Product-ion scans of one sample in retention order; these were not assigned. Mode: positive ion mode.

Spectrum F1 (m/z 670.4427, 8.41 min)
[117.0902, 3%] [144.0723, 2%] [175.0957, 2%] [233.1703, 2%] [361.2118, 2%] [389.2117, 4%] [389.2532, 2%] [610.0714, 3%] [634.9363, 2%] [641.4367, 8%] [641.9380, 3%] [642.4476, 2%] [667.4094, 3%] [670.4406, 100%]

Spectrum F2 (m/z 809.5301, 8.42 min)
[103.0856, 2%] [157.1230, 3%] [371.2411, 2%] [389.2512, 3%] [609.3488, 2%] [621.4310, 2%] [622.4300, 3%] [650.0428, 2%] [667.3900, 2%] [725.4233, 2%] [731.0703, 2%] [780.5231, 3%] [807.4929, 2%] [809.5293, 100%]

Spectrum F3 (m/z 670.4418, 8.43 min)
[301.2132, 2%] [331.1752, 2%] [343.2191, 2%] [389.2155, 3%] [389.2235, 2%] [389.2558, 4%] [447.2889, 4%] [603.9043, 2%] [610.4043, 2%] [610.7427, 2%] [641.4380, 10%] [641.9467, 11%] [667.4030, 2%] [670.4431, 100%]

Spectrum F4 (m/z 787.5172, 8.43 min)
[108.0880, 2%] [115.0753, 3%] [133.0905, 3%] [157.1218, 2%] [175.1348, 3%] [184.1458, 2%] [371.2401, 2%] [565.3230, 2%] [681.4070, 4%] [739.4510, 3%] [758.5162, 4%] [759.0101, 2%] [759.5088, 3%] [787.5154, 100%]

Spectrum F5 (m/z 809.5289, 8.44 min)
[108.0854, 4%] [117.0895, 7%] [175.1323, 2%] [180.0854, 2%] [186.1312, 2%] [255.1614, 3%] [331.2083, 2%] [435.2257, 3%] [505.3334, 2%] [609.3569, 2%] [780.5321, 3%] [806.4855, 3%] [807.5695, 2%] [809.5294, 100%]

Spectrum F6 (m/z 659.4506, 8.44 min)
[115.0752, 53%] [117.0544, 46%] [117.0918, 39%] [175.0984, 73%] [175.1345, 49%] [255.1655, 45%] [371.2477, 40%] [389.2516, 75%] [429.2863, 37%] [447.2932, 35%] [505.2997, 56%] [506.2966, 38%] [601.4128, 45%] [621.3896, 100%]

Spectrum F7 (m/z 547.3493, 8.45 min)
[89.0598, 33%] [117.0926, 40%] [164.9189, 40%] [319.1399, 30%] [331.2141, 30%] [377.1777, 38%] [389.2550, 55%] [435.2202, 34%] [447.2948, 36%] [503.3224, 36%] [537.2913, 40%] [545.2464, 30%] [545.4167, 45%] [547.3527, 100%]

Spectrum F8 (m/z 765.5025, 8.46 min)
[108.0892, 3%] [117.0910, 2%] [175.1315, 2%] [331.2094, 2%] [347.1727, 2%] [485.3591, 2%] [505.3438, 2%] [579.3862, 3%] [679.4680, 2%] [736.5032, 3%] [736.9985, 2%] [753.4549, 2%] [757.9732, 2%] [765.5022, 100%]

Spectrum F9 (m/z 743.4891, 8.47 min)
[117.0906, 4%] [131.0725, 3%] [157.1258, 2%] [163.0948, 2%] [175.1359, 3%] [233.1804, 3%] [309.2322, 2%] [477.2684, 2%] [683.4621, 2%] [683.7980, 2%] [714.4890, 2%] [714.9800, 2%] [740.4505, 3%] [743.4877, 100%]

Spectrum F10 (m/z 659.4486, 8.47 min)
[97.0644, 47%] [117.0552, 69%] [117.0900, 73%] [175.0950, 63%] [175.1376, 49%] [255.1583, 100%] [313.2004, 49%] [327.2263, 48%] [371.2344, 60%] [379.0056, 53%] [389.2177, 66%] [447.2594, 49%] [620.3677, 54%] [656.9200, 54%]

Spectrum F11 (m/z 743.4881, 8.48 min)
[103.0397, 1%] [117.0934, 2%] [133.0878, 1%] [157.1265, 1%] [163.0971, 2%] [175.1313, 3%] [186.1280, 1%] [389.2478, 2%] [477.2669, 1%] [593.3604, 2%] [683.7722, 2%] [714.4774, 3%] [714.9714, 2%] [743.4880, 100%]

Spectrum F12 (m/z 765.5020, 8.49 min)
[97.0662, 2%] [104.0411, 2%] [117.0909, 4%] [131.0676, 2%] [157.1033, 2%] [175.1319, 3%] [217.0841, 2%] [233.1716, 2%] [249.1292, 2%] [289.1254, 2%] [389.2551, 3%] [405.2104, 2%] [736.4984, 5%] [765.5015, 100%]

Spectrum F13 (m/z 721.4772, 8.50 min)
[108.0855, 2%] [115.0808, 2%] [117.0922, 3%] [157.1233, 2%] [159.1430, 2%] [175.1311, 3%] [331.2109, 2%] [389.2555, 3%] [433.2511, 2%] [664.4312, 2%] [692.4701, 2%] [718.1158, 2%] [718.7880, 3%] [721.4755, 100%]

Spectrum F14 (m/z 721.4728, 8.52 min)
[108.0841, 2%] [117.0915, 2%] [175.1336, 1%] [313.1976, 2%] [317.1577, 2%] [389.2513, 1%] [491.2869, 1%] [608.3746, 1%] [664.0942, 1%] [692.4703, 3%] [718.1325, 1%] [719.1174, 1%] [719.4870, 1%] [721.4727, 100%]

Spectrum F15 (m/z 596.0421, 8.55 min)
[103.0464, 13%] [115.0789, 15%] [131.0709, 19%] [177.1161, 11%] [186.1297, 12%] [388.2386, 14%] [409.2524, 11%] [447.2882, 21%] [505.3074, 12%] [572.7166, 14%] [576.7036, 14%] [577.3884, 12%] [592.7127, 20%] [596.0404, 100%]

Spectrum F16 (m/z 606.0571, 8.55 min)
[87.0444, 12%] [324.1638, 18%] [327.2292, 12%] [405.2306, 15%] [411.2205, 32%] [447.2931, 13%] [520.8940, 12%] [539.3036, 15%] [581.6982, 13%] [585.3645, 16%] [603.3800, 18%] [603.6935, 25%] [604.0376, 16%] [606.0562, 100%]

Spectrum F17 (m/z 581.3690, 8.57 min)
[115.0747, 25%] [117.0910, 15%] [301.1374, 16%] [313.1958, 14%] [327.2234, 39%] [331.2069, 16%] [421.2047, 17%] [439.2411, 13%] [447.2953, 15%] [465.2330, 16%] [505.2912, 15%] [505.3349, 14%] [579.3482, 19%] [581.3679, 100%]

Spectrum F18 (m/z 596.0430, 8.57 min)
[87.0445, 14%] [103.0404, 19%] [117.0918, 15%] [173.0869, 15%] [283.2606, 14%] [313.1896, 14%] [429.2754, 14%] [447.2909, 27%] [462.2783, 13%] [483.2995, 14%] [563.3682, 23%] [576.7101, 17%] [577.0451, 15%] [596.0449, 100%]

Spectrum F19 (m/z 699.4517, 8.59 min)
[87.0418, 1%] [117.0905, 2%] [144.0855, 2%] [210.1169, 2%] [389.2451, 2%] [561.3362, 1%] [562.3635, 2%] [639.7423, 3%] [644.7502, 2%] [651.4175, 2%] [670.4499, 4%] [670.9520, 5%] [671.9411, 3%] [699.4516, 100%]

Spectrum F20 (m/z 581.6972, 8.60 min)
[117.0926, 18%] [381.2242, 17%] [389.2411, 25%] [396.2115, 27%] [440.2577, 17%] [440.7552, 15%] [446.2815, 15%] [447.2914, 24%] [469.2794, 20%] [479.2462, 17%] [548.3360, 15%] [562.3492, 19%] [579.3476, 17%] [581.6955, 100%]

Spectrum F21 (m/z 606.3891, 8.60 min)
[170.0941, 9%] [278.9054, 8%] [382.1991, 12%] [389.2509, 14%] [425.8379, 10%] [426.2728, 9%] [470.2646, 9%] [505.3350, 11%] [551.4281, 8%] [566.0372, 13%] [586.0328, 10%] [591.7059, 14%] [603.3840, 10%] [606.3831, 100%]

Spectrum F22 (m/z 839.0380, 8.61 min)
[103.0383, 4%] [108.0834, 4%] [117.0884, 4%] [133.0838, 3%] [180.0874, 3%] [186.1198, 4%] [233.1694, 3%] [255.1578, 3%] [377.1721, 3%] [435.2198, 3%] [448.2912, 3%] [582.3474, 3%] [837.5264, 4%] [839.0374, 100%]

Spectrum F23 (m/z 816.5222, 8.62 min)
[101.0954, 2%] [108.0821, 3%] [117.0894, 7%] [137.1062, 3%] [175.1319, 4%] [215.0763, 2%] [233.1745, 3%] [505.3237, 3%] [506.3386, 2%] [623.3519, 2%] [787.5128, 3%] [788.0193, 2%] [792.8223, 2%] [816.5222, 100%]

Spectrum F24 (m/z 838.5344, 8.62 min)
[108.0827, 4%] [117.0882, 9%] [175.1280, 6%] [233.1595, 4%] [319.1321, 3%] [390.2392, 3%] [447.2814, 4%] [496.3112, 3%] [505.3333, 4%] [551.3006, 3%] [725.4211, 4%] [809.5418, 4%] [834.5438, 4%] [838.5386, 100%]

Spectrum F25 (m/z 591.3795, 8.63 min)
[117.0920, 10%] [175.1358, 7%] [205.1015, 11%] [215.1725, 7%] [219.1508, 7%] [315.2158, 9%] [355.1819, 8%] [429.2852, 11%] [447.2877, 8%] [487.3226, 7%] [566.6741, 7%] [589.0300, 11%] [589.3836, 9%] [591.3782, 100%]

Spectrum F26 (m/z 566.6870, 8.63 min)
[99.0820, 19%] [117.0719, 15%] [117.0898, 20%] [177.1108, 18%] [313.1978, 15%] [331.2038, 16%] [389.2186, 15%] [389.2465, 59%] [447.2824, 25%] [493.2613, 19%] [493.3066, 17%] [547.3696, 16%] [563.3611, 17%] [566.6870, 100%]

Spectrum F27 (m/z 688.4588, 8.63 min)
[175.0947, 73%] [175.1298, 53%] [331.2049, 52%] [389.2100, 52%] [429.2697, 52%] [447.2500, 100%] [506.2929, 59%] [629.4094, 69%] [629.7528, 76%] [630.0754, 53%] [669.7403, 55%] [679.4103, 88%] [685.0883, 61%] [685.9689, 57%]

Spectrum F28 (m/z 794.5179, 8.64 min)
[99.0811, 2%] [117.0917, 3%] [157.1006, 2%] [157.1225, 2%] [175.1348, 3%] [225.1589, 2%] [389.2479, 2%] [447.2938, 2%] [753.4548, 2%] [765.1937, 2%] [765.5217, 2%] [766.5137, 2%] [791.8382, 3%] [794.5189, 100%]

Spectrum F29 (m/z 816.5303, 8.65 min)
[117.0946, 4%] [175.1280, 3%] [178.0689, 2%] [206.1382, 2%] [233.1687, 3%] [389.2518, 2%] [402.1812, 2%] [459.8004, 2%] [507.2705, 2%] [771.7462, 2%] [787.5443, 4%] [788.0385, 2%] [814.4747, 3%] [816.5295, 100%]

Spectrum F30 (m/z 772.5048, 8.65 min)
[79.0627, 1%] [117.0933, 5%] [137.1074, 2%] [197.0445, 2%] [291.2155, 2%] [302.1657, 1%] [361.1849, 2%] [477.2654, 2%] [535.3156, 2%] [593.3505, 2%] [651.3954, 2%] [743.4967, 3%] [743.9929, 2%] [772.5049, 100%]

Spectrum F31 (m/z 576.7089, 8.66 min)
[117.0917, 12%] [133.0854, 12%] [171.1110, 7%] [301.1380, 11%] [322.8624, 7%] [331.2039, 7%] [373.2274, 21%] [389.2494, 10%] [454.7926, 7%] [476.3003, 10%] [505.8132, 8%] [545.3629, 10%] [562.3501, 11%] [576.7057, 100%]

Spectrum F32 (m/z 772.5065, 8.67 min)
[99.0795, 2%] [108.0960, 2%] [117.0908, 2%] [157.1073, 2%] [175.1349, 2%] [234.1821, 2%] [389.2491, 2%] [651.3949, 2%] [710.4583, 2%] [743.5098, 3%] [743.9998, 4%] [747.8253, 2%] [767.4750, 3%] [772.5065, 100%]

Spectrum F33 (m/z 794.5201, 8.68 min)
[117.0903, 5%] [157.1226, 2%] [331.2324, 2%] [389.2528, 2%] [447.2967, 2%] [463.2507, 2%] [521.3120, 3%] [695.4299, 2%] [732.4824, 2%] [766.0184, 2%] [766.5140, 2%] [791.8341, 2%] [792.8510, 3%] [794.5195, 100%]

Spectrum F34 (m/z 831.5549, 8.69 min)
[97.0699, 4%] [273.1617, 3%] [283.1762, 4%] [292.2279, 3%] [327.2033, 4%] [403.2352, 4%] [404.2498, 3%] [496.2176, 4%] [619.3998, 4%] [653.4034, 4%] [769.4832, 4%] [827.5338, 7%] [828.0253, 4%] [831.5526, 100%]

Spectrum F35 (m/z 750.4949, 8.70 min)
[175.1311, 2%] [233.1764, 1%] [317.1502, 2%] [367.7000, 1%] [375.1961, 2%] [447.2968, 1%] [487.3218, 1%] [721.4913, 2%] [747.4828, 6%] [747.8190, 4%] [748.1513, 5%] [748.4862, 5%] [748.8272, 1%] [750.4951, 100%]

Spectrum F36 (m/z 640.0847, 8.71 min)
[146.1022, 8%] [363.1946, 8%] [368.8673, 8%] [375.2033, 9%] [447.2922, 9%] [491.2809, 9%] [491.7890, 8%] [571.3595, 7%] [581.0604, 12%] [601.4100, 8%] [623.3912, 9%] [637.3983, 9%] [637.7382, 19%] [640.0844, 100%]

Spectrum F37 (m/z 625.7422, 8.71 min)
[117.0934, 7%] [349.1835, 6%] [391.1953, 6%] [416.9720, 7%] [475.9855, 6%] [540.0095, 8%] [541.0058, 9%] [559.0140, 7%] [622.0313, 36%] [622.7262, 6%] [623.0338, 100%] [623.7046, 7%] [624.0383, 22%] [625.7426, 48%]

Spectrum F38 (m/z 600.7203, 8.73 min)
[103.0403, 10%] [115.0742, 13%] [117.0910, 15%] [133.0858, 13%] [177.1080, 12%] [359.2108, 12%] [363.1642, 11%] [388.2482, 13%] [389.2504, 13%] [403.2560, 11%] [433.2476, 11%] [447.2961, 11%] [594.3961, 11%] [600.7168, 100%]

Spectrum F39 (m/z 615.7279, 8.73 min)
[117.0918, 13%] [175.1319, 9%] [313.1940, 15%] [367.1972, 8%] [373.2139, 8%] [389.2203, 10%] [389.2531, 9%] [405.2517, 9%] [447.2902, 12%] [451.2570, 9%] [505.3369, 10%] [563.3457, 11%] [596.3839, 12%] [615.7265, 100%]

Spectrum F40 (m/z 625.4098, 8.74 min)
[331.2089, 3%] [331.9568, 6%] [393.9680, 6%] [415.9769, 4%] [475.9963, 6%] [477.9912, 6%] [479.0003, 3%] [540.0093, 13%] [541.0127, 4%] [558.0188, 4%] [622.0309, 100%] [623.0359, 46%] [623.3891, 6%] [625.4092, 31%]

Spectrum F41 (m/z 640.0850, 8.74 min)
[131.0555, 6%] [133.0854, 7%] [447.2957, 6%] [455.2778, 7%] [461.2694, 6%] [563.3773, 7%] [581.0576, 9%] [581.7271, 9%] [585.3963, 9%] [620.4158, 6%] [637.3934, 14%] [638.0524, 9%] [638.3849, 14%] [640.0838, 100%]

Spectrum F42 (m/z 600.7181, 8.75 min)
[89.0588, 10%] [115.0763, 8%] [117.0918, 13%] [175.1320, 13%] [331.2061, 8%] [347.2070, 7%] [389.2496, 12%] [419.1911, 7%] [421.2179, 9%] [445.2851, 7%] [505.3361, 15%] [537.2908, 10%] [563.3808, 7%] [600.7159, 100%]

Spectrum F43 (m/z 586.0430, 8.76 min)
[99.0808, 13%] [117.0899, 21%] [319.0813, 12%] [319.1514, 14%] [361.2155, 15%] [367.2200, 13%] [371.2327, 17%] [389.2523, 17%] [435.2136, 16%] [447.2914, 23%] [449.2768, 16%] [505.3486, 14%] [549.3229, 13%] [586.0390, 100%]

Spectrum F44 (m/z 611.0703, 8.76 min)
[117.0921, 23%] [175.1305, 10%] [177.1102, 10%] [313.2036, 10%] [349.1784, 13%] [360.1935, 11%] [389.7161, 12%] [393.2067, 9%] [487.3175, 10%] [608.0484, 10%] [608.3765, 15%] [609.0374, 10%] [609.3737, 10%] [611.0653, 100%]

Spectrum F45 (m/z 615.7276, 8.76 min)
[117.0933, 7%] [166.0894, 10%] [175.1314, 7%] [210.1169, 8%] [221.1418, 7%] [375.2195, 9%] [407.1909, 9%] [433.2603, 7%] [447.2975, 11%] [505.3349, 11%] [563.3398, 7%] [563.9940, 7%] [611.3608, 8%] [615.7261, 100%]

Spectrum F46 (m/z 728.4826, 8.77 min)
[117.0891, 3%] [157.1223, 2%] [175.1336, 4%] [205.1413, 2%] [233.1792, 3%] [389.2156, 2%] [389.2542, 2%] [505.3230, 2%] [668.7647, 2%] [699.4721, 9%] [699.9722, 6%] [703.4551, 4%] [703.7756, 2%] [728.4803, 100%]

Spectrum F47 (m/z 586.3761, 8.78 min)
[87.0447, 8%] [117.0904, 10%] [177.1128, 11%] [271.1506, 10%] [301.1392, 10%] [313.2005, 17%] [371.2378, 8%] [389.2424, 14%] [425.2650, 9%] [435.2139, 8%] [447.2952, 16%] [491.8128, 8%] [505.3321, 9%] [586.3772, 100%]

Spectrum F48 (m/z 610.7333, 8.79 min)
[103.0402, 10%] [313.1923, 6%] [389.2462, 7%] [437.2297, 5%] [438.2352, 6%] [447.2610, 7%] [447.2931, 6%] [534.3160, 6%] [608.0474, 6%] [608.3794, 6%] [608.7175, 9%] [609.0196, 5%] [609.0643, 7%] [610.7314, 100%]

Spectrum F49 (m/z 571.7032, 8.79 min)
[79.0665, 14%] [157.1245, 15%] [172.1115, 13%] [175.1297, 20%] [275.1134, 16%] [331.2065, 16%] [333.1497, 13%] [449.2835, 14%] [487.3218, 13%] [497.3026, 14%] [552.7059, 15%] [563.3723, 12%] [569.3719, 12%] [571.7007, 100%]

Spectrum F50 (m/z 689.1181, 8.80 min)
[166.0873, 6%] [425.2596, 6%] [463.2740, 5%] [468.2917, 5%] [489.3118, 5%] [505.2944, 5%] [623.3867, 5%] [629.7621, 5%] [634.0848, 12%] [634.4254, 5%] [686.1003, 6%] [686.7554, 5%] [687.0898, 6%] [689.1157, 100%]

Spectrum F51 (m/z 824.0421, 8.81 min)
[103.0392, 3%] [115.0752, 3%] [117.0896, 8%] [158.1298, 3%] [179.0947, 3%] [195.1463, 2%] [289.1260, 2%] [291.2180, 3%] [347.1635, 3%] [637.3688, 2%] [794.5284, 5%] [795.0413, 3%] [811.5004, 3%] [824.0423, 100%]

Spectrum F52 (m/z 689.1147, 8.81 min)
[138.1024, 7%] [175.1317, 8%] [188.0990, 8%] [217.1076, 8%] [394.2638, 7%] [445.2710, 8%] [446.2886, 7%] [621.4205, 10%] [629.4151, 15%] [629.7686, 9%] [630.0770, 11%] [634.0922, 13%] [634.4150, 8%] [689.1133, 100%]

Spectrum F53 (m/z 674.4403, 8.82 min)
[99.0779, 6%] [133.0858, 18%] [319.1695, 6%] [390.2556, 5%] [520.3197, 6%] [615.0743, 12%] [615.4064, 9%] [619.4091, 9%] [670.9594, 22%] [671.4574, 21%] [671.7540, 6%] [671.9620, 10%] [672.4380, 10%] [674.4371, 100%]

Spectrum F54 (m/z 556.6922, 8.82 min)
[240.9178, 20%] [313.2237, 12%] [330.8780, 14%] [331.2016, 16%] [373.2477, 13%] [417.7626, 14%] [438.7843, 13%] [447.2993, 14%] [463.2551, 14%] [521.2929, 18%] [537.6897, 21%] [545.8422, 12%] [550.3987, 14%] [556.6911, 100%]

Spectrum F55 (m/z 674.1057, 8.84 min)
[115.0759, 8%] [177.1094, 10%] [614.7422, 12%] [615.0763, 10%] [615.7485, 9%] [619.7673, 9%] [641.4341, 8%] [670.4543, 18%] [670.9573, 51%] [671.4538, 30%] [671.7578, 9%] [671.9572, 9%] [672.4141, 8%] [674.1046, 100%]

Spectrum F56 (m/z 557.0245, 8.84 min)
[89.0610, 17%] [115.0744, 20%] [216.9211, 21%] [231.1174, 18%] [240.9214, 22%] [289.1263, 19%] [331.2108, 26%] [347.1698, 24%] [371.2375, 21%] [491.3137, 18%] [521.2896, 28%] [537.3547, 25%] [552.3540, 17%] [557.0200, 100%]

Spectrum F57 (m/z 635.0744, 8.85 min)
[87.0438, 8%] [117.0905, 20%] [157.1026, 10%] [175.1304, 9%] [184.8857, 8%] [226.9555, 8%] [300.8862, 9%] [313.2007, 8%] [353.2252, 9%] [363.1956, 8%] [611.0659, 9%] [615.4094, 12%] [632.4567, 12%] [635.0695, 100%]

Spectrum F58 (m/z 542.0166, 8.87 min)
[110.9979, 22%] [148.8733, 25%] [157.0974, 23%] [166.1340, 21%] [197.1088, 36%] [256.2608, 29%] [289.1261, 22%] [303.1375, 46%] [391.2333, 27%] [409.2567, 23%] [477.2708, 33%] [482.8018, 25%] [536.5500, 28%] [542.0127, 100%]

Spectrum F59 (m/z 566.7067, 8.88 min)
[158.9637, 27%] [175.1075, 8%] [177.1059, 10%] [226.9505, 15%] [322.8667, 9%] [339.2027, 8%] [360.2047, 8%] [373.2291, 8%] [389.2503, 12%] [448.2955, 9%] [463.2780, 9%] [494.2965, 8%] [563.3805, 8%] [566.7010, 100%]

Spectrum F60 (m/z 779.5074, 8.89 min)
[99.0804, 1%] [103.0384, 2%] [157.1009, 2%] [157.1216, 1%] [175.1294, 1%] [375.1955, 2%] [447.2835, 2%] [549.3173, 1%] [722.1479, 1%] [722.8129, 2%] [750.4974, 2%] [751.0016, 1%] [751.5087, 1%] [779.5084, 100%]

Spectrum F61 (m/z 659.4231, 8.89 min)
[115.0749, 5%] [117.0910, 5%] [331.2002, 9%] [433.2383, 7%] [447.2824, 6%] [571.3445, 6%] [600.0702, 7%] [600.3746, 6%] [605.0709, 6%] [635.0656, 6%] [656.7379, 7%] [657.0615, 11%] [657.4155, 11%] [659.4225, 100%]

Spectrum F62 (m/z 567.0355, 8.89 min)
[117.0923, 20%] [133.0850, 10%] [158.9631, 10%] [226.9474, 11%] [319.1608, 11%] [361.1761, 11%] [363.1959, 8%] [389.2228, 17%] [449.2763, 11%] [491.2699, 9%] [497.8243, 8%] [520.6636, 8%] [537.3246, 8%] [567.0336, 100%]

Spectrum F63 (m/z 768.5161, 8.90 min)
[103.0368, 54%] [117.0882, 50%] [157.1188, 39%] [255.1521, 41%] [313.1952, 38%] [375.1950, 49%] [433.2365, 40%] [491.2888, 39%] [607.3577, 47%] [665.4007, 53%] [723.4464, 51%] [766.0116, 39%] [766.5107, 38%] [766.8201, 100%]

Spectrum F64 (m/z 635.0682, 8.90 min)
[97.0650, 10%] [117.0907, 10%] [158.9636, 8%] [226.9512, 13%] [291.2089, 8%] [382.2294, 8%] [389.2050, 9%] [447.7662, 10%] [465.2267, 8%] [505.3211, 8%] [563.3725, 11%] [615.3857, 11%] [615.7450, 15%] [635.0669, 100%]

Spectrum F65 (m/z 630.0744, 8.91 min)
[117.0883, 15%] [331.0981, 21%] [389.2414, 10%] [447.2872, 7%] [448.2906, 9%] [469.2783, 7%] [470.2653, 7%] [476.7725, 7%] [533.3129, 7%] [627.3785, 7%] [627.7173, 15%] [628.0495, 9%] [628.3652, 11%] [630.0731, 100%]

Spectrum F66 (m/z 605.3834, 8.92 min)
[97.0708, 7%] [117.0908, 10%] [232.0702, 7%] [309.1190, 10%] [321.1225, 7%] [361.2234, 8%] [375.2316, 8%] [419.2540, 8%] [477.2968, 8%] [560.3766, 7%] [563.3342, 7%] [577.3649, 7%] [603.4032, 9%] [605.3798, 100%]

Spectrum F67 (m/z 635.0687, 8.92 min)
[103.0366, 9%] [117.0922, 9%] [133.0840, 12%] [210.1193, 9%] [226.9492, 13%] [418.2468, 9%] [447.2864, 11%] [491.3151, 11%] [549.3517, 12%] [563.3704, 10%] [591.3754, 9%] [612.7126, 9%] [615.3862, 10%] [635.0663, 100%]

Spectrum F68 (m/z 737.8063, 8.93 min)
[133.0888, 9%] [519.3169, 7%] [540.3329, 8%] [653.4125, 8%] [678.1091, 8%] [683.1299, 8%] [683.4387, 11%] [699.4784, 9%] [699.9683, 13%] [735.4782, 35%] [735.7651, 9%] [735.9844, 25%] [736.0898, 8%] [737.8076, 100%]

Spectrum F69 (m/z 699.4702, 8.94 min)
[117.0904, 2%] [144.0745, 1%] [157.1028, 1%] [175.1307, 1%] [186.1223, 1%] [389.2459, 1%] [447.2871, 2%] [498.2995, 1%] [563.3667, 1%] [644.7441, 1%] [673.7618, 1%] [679.1016, 1%] [679.4443, 1%] [699.4702, 100%]

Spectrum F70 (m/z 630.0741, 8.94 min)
[117.0881, 4%] [175.1311, 4%] [331.1000, 7%] [331.2012, 5%] [343.1037, 5%] [375.2301, 4%] [393.2037, 7%] [409.2575, 4%] [418.2262, 4%] [563.8362, 6%] [627.3814, 8%] [627.7155, 5%] [628.3864, 12%] [630.0721, 100%]

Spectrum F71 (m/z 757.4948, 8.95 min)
[331.1683, 3%] [389.2092, 2%] [447.2483, 2%] [621.3917, 2%] [697.4580, 2%] [697.8021, 3%] [698.1285, 2%] [698.4338, 2%] [728.4937, 4%] [728.9862, 3%] [729.4846, 2%] [737.7927, 2%] [755.4522, 2%] [757.4931, 100%]

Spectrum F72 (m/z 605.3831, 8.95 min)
[117.0906, 16%] [133.0838, 13%] [175.1288, 20%] [184.8880, 9%] [309.1191, 11%] [347.2065, 11%] [389.2509, 9%] [403.2288, 10%] [434.2858, 9%] [447.2853, 14%] [490.2932, 9%] [537.2875, 9%] [577.8525, 10%] [605.3840, 100%]

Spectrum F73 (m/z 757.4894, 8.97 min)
[108.0837, 3%] [115.0764, 4%] [117.0884, 6%] [157.1239, 2%] [175.1299, 3%] [215.1397, 2%] [389.2081, 2%] [447.2751, 3%] [621.4028, 3%] [651.4186, 3%] [728.4949, 3%] [728.9899, 5%] [729.4860, 4%] [757.4898, 100%]

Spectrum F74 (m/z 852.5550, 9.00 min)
[99.0791, 2%] [117.0907, 4%] [157.1081, 2%] [175.1319, 3%] [233.1761, 2%] [389.2422, 2%] [447.2887, 4%] [505.3264, 2%] [521.2861, 3%] [637.3591, 2%] [811.5095, 2%] [819.5511, 2%] [824.0406, 2%] [852.5542, 100%]

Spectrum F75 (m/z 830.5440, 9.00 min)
[97.0632, 2%] [117.0920, 2%] [118.0919, 2%] [175.1293, 2%] [389.2433, 3%] [419.2185, 2%] [447.2842, 2%] [477.2597, 2%] [709.4554, 2%] [770.8303, 2%] [786.1800, 2%] [786.8253, 2%] [801.5376, 2%] [830.5408, 100%]

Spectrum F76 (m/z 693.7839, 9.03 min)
[108.0846, 4%] [117.0921, 7%] [313.1951, 5%] [347.1926, 6%] [389.2534, 6%] [461.7787, 4%] [477.2918, 4%] [491.3007, 4%] [569.3074, 6%] [634.0956, 8%] [634.4249, 7%] [691.0919, 6%] [691.7529, 7%] [693.7809, 100%]

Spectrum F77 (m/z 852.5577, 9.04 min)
[99.0813, 3%] [115.0738, 5%] [133.0910, 4%] [157.1201, 6%] [176.1343, 4%] [371.2374, 5%] [429.2826, 4%] [447.2846, 3%] [505.3396, 5%] [753.4592, 4%] [849.5354, 4%] [850.2192, 5%] [850.6235, 3%] [852.5579, 100%]

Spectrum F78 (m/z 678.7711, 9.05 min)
[89.0621, 5%] [144.0756, 4%] [233.1781, 4%] [329.1879, 4%] [331.2039, 5%] [373.2252, 5%] [403.2371, 8%] [447.2838, 4%] [579.3381, 4%] [659.7748, 4%] [676.4221, 6%] [676.7448, 4%] [677.0608, 8%] [678.7692, 100%]

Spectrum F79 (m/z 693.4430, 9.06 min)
[97.0616, 6%] [103.0384, 7%] [133.0847, 5%] [363.1582, 5%] [373.2361, 6%] [439.2652, 5%] [563.3730, 7%] [634.0786, 7%] [634.7495, 6%] [638.7704, 6%] [641.3684, 5%] [649.4092, 6%] [691.7365, 7%] [693.4436, 100%]

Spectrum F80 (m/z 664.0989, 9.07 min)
[115.0764, 6%] [117.0896, 9%] [233.1693, 5%] [389.2426, 6%] [411.2332, 7%] [433.2730, 5%] [445.2707, 5%] [447.2815, 6%] [609.3996, 6%] [621.4125, 6%] [644.4040, 5%] [661.4130, 6%] [662.0848, 5%] [664.0995, 100%]

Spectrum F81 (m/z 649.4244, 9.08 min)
[89.0587, 4%] [117.0863, 4%] [133.0845, 5%] [151.0701, 4%] [391.2396, 4%] [393.2062, 5%] [433.2422, 7%] [505.3070, 6%] [535.3463, 6%] [621.3807, 5%] [646.7350, 7%] [647.0635, 5%] [647.3929, 4%] [649.4208, 100%]

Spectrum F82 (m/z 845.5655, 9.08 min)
[117.0904, 5%] [233.1714, 4%] [313.1917, 2%] [565.3566, 3%] [623.3906, 2%] [681.4380, 2%] [739.4747, 3%] [797.5165, 5%] [841.5606, 2%] [842.0275, 4%] [842.2488, 3%] [842.5706, 3%] [842.9073, 3%] [845.5667, 100%]

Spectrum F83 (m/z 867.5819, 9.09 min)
[115.0709, 3%] [157.1190, 6%] [175.1315, 4%] [389.2475, 4%] [405.2049, 3%] [447.2843, 3%] [493.3004, 3%] [668.4280, 3%] [725.4614, 4%] [799.0129, 3%] [837.5538, 3%] [864.2141, 5%] [865.8739, 3%] [867.5776, 100%]

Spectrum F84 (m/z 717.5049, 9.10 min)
[117.0915, 47%] [157.1214, 26%] [175.1329, 28%] [186.1206, 24%] [233.1738, 32%] [313.1996, 35%] [331.2065, 26%] [389.2507, 100%] [390.2523, 24%] [447.2903, 96%] [505.3313, 77%] [563.3753, 58%] [621.4186, 45%] [622.4254, 22%]

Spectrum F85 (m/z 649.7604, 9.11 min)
[108.0851, 5%] [133.0853, 6%] [175.1346, 4%] [331.2054, 4%] [371.2358, 4%] [393.2007, 4%] [402.2471, 4%] [418.2298, 4%] [447.2917, 6%] [564.3926, 5%] [629.7476, 4%] [647.4106, 7%] [647.7332, 5%] [649.7595, 100%]

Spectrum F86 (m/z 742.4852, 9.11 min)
[133.0852, 4%] [367.2095, 3%] [389.2509, 3%] [433.2770, 5%] [455.2636, 3%] [463.2849, 3%] [513.3211, 3%] [607.3926, 3%] [683.1226, 4%] [687.7847, 3%] [739.4615, 5%] [739.7968, 4%] [740.7879, 3%] [742.4852, 100%]

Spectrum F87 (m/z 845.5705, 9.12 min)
[115.0791, 3%] [117.0911, 2%] [144.0832, 3%] [186.1163, 3%] [389.2484, 3%] [623.4055, 3%] [681.4554, 2%] [739.4758, 3%] [790.5317, 3%] [841.5642, 3%] [841.8999, 3%] [842.2582, 3%] [843.2444, 3%] [845.5704, 100%]

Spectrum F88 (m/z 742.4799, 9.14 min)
[144.0749, 5%] [389.2441, 7%] [419.2614, 5%] [425.2554, 4%] [477.2805, 5%] [485.2889, 4%] [491.3130, 4%] [683.1241, 4%] [683.4439, 8%] [687.4604, 5%] [695.4189, 6%] [698.1077, 4%] [740.1268, 4%] [742.4770, 100%]

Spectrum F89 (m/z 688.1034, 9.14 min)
[117.0872, 8%] [389.2135, 7%] [410.2642, 7%] [435.2601, 7%] [446.2784, 8%] [505.3243, 9%] [664.0903, 21%] [664.4247, 13%] [664.7501, 7%] [665.0886, 8%] [666.7413, 7%] [668.7596, 10%] [669.1003, 15%] [688.1019, 100%]

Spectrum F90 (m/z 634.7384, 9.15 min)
[117.0904, 5%] [133.0816, 3%] [226.9479, 4%] [349.1716, 3%] [360.1988, 4%] [389.2398, 3%] [418.2372, 4%] [447.2802, 3%] [505.3295, 5%] [631.8848, 3%] [632.1330, 6%] [632.3896, 4%] [632.6460, 4%] [634.7377, 100%]

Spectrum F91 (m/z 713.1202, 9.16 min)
[89.0604, 2%] [103.0399, 2%] [117.0875, 3%] [133.0836, 2%] [389.7262, 3%] [447.2908, 2%] [561.3402, 2%] [563.3636, 3%] [653.4272, 2%] [653.7592, 2%] [710.4306, 3%] [710.7682, 2%] [711.4213, 3%] [713.1197, 100%]

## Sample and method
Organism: Mus musculus
MS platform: maXis
Study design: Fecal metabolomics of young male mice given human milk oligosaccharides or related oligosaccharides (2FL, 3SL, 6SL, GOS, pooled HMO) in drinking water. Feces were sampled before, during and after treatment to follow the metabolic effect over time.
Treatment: 6SL in drinking water
Material: feces
Method: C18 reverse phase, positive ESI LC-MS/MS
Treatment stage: Pre-treatment
Time: d1 before treatment
